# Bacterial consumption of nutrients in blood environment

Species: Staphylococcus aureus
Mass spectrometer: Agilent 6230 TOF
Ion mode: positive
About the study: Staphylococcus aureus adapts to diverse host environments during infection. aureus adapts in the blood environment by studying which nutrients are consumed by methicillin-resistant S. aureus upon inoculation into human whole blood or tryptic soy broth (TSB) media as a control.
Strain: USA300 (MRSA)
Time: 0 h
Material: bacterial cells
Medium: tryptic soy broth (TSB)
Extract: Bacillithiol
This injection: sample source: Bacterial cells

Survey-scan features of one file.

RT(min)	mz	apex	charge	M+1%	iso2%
5.42	407.337	9.8e3	-	-	-
5.42	351.196	7.4e3	-	-	-
5.42	365.198	7.1e3	-	-	-
5.44	173.032	1.4e4	-	-	-
5.44	408.313	1.4e4	-	-	-
5.44	431.174	7.6e3	-	-	-
5.45	90.976	2.7e4	-	-	-
5.45	132.002	1.9e4	-	-	-
5.45	539.382	1.5e4	-	-	-
5.45	311.166	8.2e3	-	-	-
5.45	352.244	7.1e3	-	-	-
5.47	263.181	8.4e3	-	-	-
5.49	374.364	8.5e3	-	-	-
5.49	331.036	8.0e3	-	-	-
5.50	309.054	3.4e4	-	-	-
5.50	300.214	9.3e3	-	-	-
5.50	421.241	9.0e3	-	-	-
5.52	282.125	3.3e4	-	-	-
5.52	484.435	1.5e4	1	44	-
5.52	190.048	1.1e4	-	-	-
5.52	174.083	1.1e4	-	-	-
5.54	490.226	1.1e4	-	-	-
5.54	508.036	9.1e3	-	-	-
5.55	483.284	1.5e4	-	-	-
5.55	148.112	9.1e3	-	-	-
5.57	230.251	1.9e4	-	-	-
5.57	881.361	1.3e4	-	-	-
5.57	413.311	1.2e4	-	-	-
5.57	466.334	9.3e3	-	-	-
5.59	426.216	2.6e4	-	-	-
5.59	472.301	2.5e4	-	-	-
5.59	280.143	1.4e4	-	-	-
5.59	322.201	1.0e4	-	-	-
5.59	349.177	1.0e4	-	-	-
5.59	319.238	8.7e3	-	-	-
5.60	548.362	2.5e4	2	52	-
5.60	794.093	1.1e4	-	-	-
5.60	219.045	1.1e4	-	-	-
5.60	212.144	9.9e3	-	-	-
5.60	307.097	8.8e3	-	-	-
5.60	204.128	7.6e3	-	-	-
5.62	439.385	8.3e3	-	-	-
5.62	264.194	7.2e3	-	-	-
5.64	328.288	3.2e4	-	-	-
5.64	168.115	1.6e4	-	-	-
5.64	1073.716	1.5e4	1	65	-
5.64	424.359	1.2e4	-	-	-
5.64	537.871	1.0e4	-	-	-
5.64	188.078	1.0e4	-	-	-
5.64	527.430	8.4e3	-	-	-
5.64	318.229	8.0e3	-	-	-
5.64	451.286	7.7e3	-	-	-
5.65	342.272	2.3e4	-	-	-
5.65	288.075	1.8e4	-	-	-
5.65	639.075	1.4e4	-	-	-
5.65	288.291	1.2e4	-	-	-
5.65	881.165	1.2e4	-	-	-
5.65	441.247	8.9e3	-	-	-
5.65	130.084	8.9e3	-	-	-
5.65	427.237	7.3e3	-	-	-
5.67	529.168	3.0e4	1	24	-
5.67	458.375	1.3e4	-	-	-
5.67	512.419	1.0e4	-	-	-
5.67	439.379	9.1e3	-	-	-
5.67	218.155	8.8e3	-	-	-
5.67	903.151	7.4e3	-	-	-
5.69	595.112	2.2e4	1	26	-
5.69	617.096	1.6e4	-	-	-
5.69	247.133	1.2e4	-	-	-
5.69	859.187	1.1e4	-	-	-
5.69	289.074	1.0e4	-	-	-
5.69	1001.608	7.9e3	-	-	-
5.69	268.105	7.7e3	-	-	-
5.70	188.083	1.0e4	-	-	-
5.70	303.048	8.2e3	-	-	-
5.72	442.091	3.5e4	1	19	-
5.72	252.115	2.3e4	-	-	-
5.72	214.256	1.6e4	-	-	-
5.72	272.261	1.5e4	-	-	-
5.72	624.358	1.2e4	-	-	-
5.72	212.146	9.7e3	-	-	-
5.74	464.073	3.3e4	1	19	-
5.74	274.276	1.7e4	-	-	-
5.74	286.274	1.5e4	-	-	-
5.74	296.146	1.0e4	-	-	-
5.74	200.239	7.3e3	-	-	-
5.75	486.058	2.5e4	-	-	-
5.75	176.081	1.8e4	-	-	-
5.75	641.073	1.5e4	-	-	-
5.75	136.059	1.4e4	-	-	-
5.75	193.096	1.4e4	-	-	-
5.75	663.055	1.3e4	-	-	-
5.75	549.084	9.1e3	-	-	-
5.75	685.037	8.4e3	-	-	-
5.77	116.038	2.7e4	-	-	-
5.77	870.575	1.3e4	1	61	-
5.77	490.233	1.0e4	-	-	-
5.77	218.105	8.3e3	-	-	-
5.79	246.128	3.4e4	-	-	-
5.79	510.033	2.1e4	-	-	-
